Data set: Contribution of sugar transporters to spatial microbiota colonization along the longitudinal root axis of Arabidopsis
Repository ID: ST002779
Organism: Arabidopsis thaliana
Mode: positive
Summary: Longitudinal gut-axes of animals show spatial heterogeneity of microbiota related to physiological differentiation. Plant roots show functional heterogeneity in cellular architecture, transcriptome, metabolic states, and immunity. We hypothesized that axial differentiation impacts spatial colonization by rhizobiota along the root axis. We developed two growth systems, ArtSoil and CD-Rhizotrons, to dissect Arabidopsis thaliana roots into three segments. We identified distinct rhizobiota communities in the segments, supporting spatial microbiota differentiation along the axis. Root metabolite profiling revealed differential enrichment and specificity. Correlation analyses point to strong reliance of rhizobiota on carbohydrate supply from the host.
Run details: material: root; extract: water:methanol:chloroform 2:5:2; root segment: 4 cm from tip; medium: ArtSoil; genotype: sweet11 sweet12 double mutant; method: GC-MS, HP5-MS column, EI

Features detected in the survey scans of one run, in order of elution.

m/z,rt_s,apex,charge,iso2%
296.0,1462,3.3e3,-,-
297.0,1462,1.8e3,-,-
369.1,1462,5.1e3,-,-
370.1,1462,2.1e3,-,-
66.0,1475,2.1e3,-,-
154.0,1480,2.1e3,-,-
224.1,1480,1.3e4,-,-
163.9,1480,1.8e3,-,-
269.0,1480,1.3e4,1,-
285.0,1480,5.9e3,-,-
225.0,1480,4.4e3,-,-
361.1,1480,3.2e3,1,18
155.0,1480,2.8e3,-,-
547.0,1480,1.8e3,-,-
309.0,1480,1.8e3,-,-
175.9,1480,1.8e3,-,-
487.1,1481,8.3e3,1,-
126.0,1481,2.5e3,-,-
211.0,1481,2.5e3,-,-
419.0,1481,2.2e3,-,-
237.0,1481,2.2e3,-,-
324.0,1481,1.9e3,-,-
519.0,1481,1.9e3,1,-
517.1,1481,1.8e3,1,-
398.0,1481,1.7e3,-,-
193.0,1481,1.2e4,1,-
340.1,1481,1.1e4,-,-
249.0,1481,7.0e3,-,-
251.0,1481,6.8e3,-,-
579.2,1481,6.8e3,1,18
117.0,1481,6.6e3,-,-
163.0,1481,6.2e3,-,-
427.1,1481,6.0e3,-,-
563.2,1481,5.3e3,1,-
323.0,1481,5.0e3,-,-
549.1,1481,4.3e3,1,-
161.0,1481,3.8e3,-,-
204.0,1481,2.9e3,-,-
203.0,1481,2.8e3,-,-
457.0,1481,2.2e3,1,-
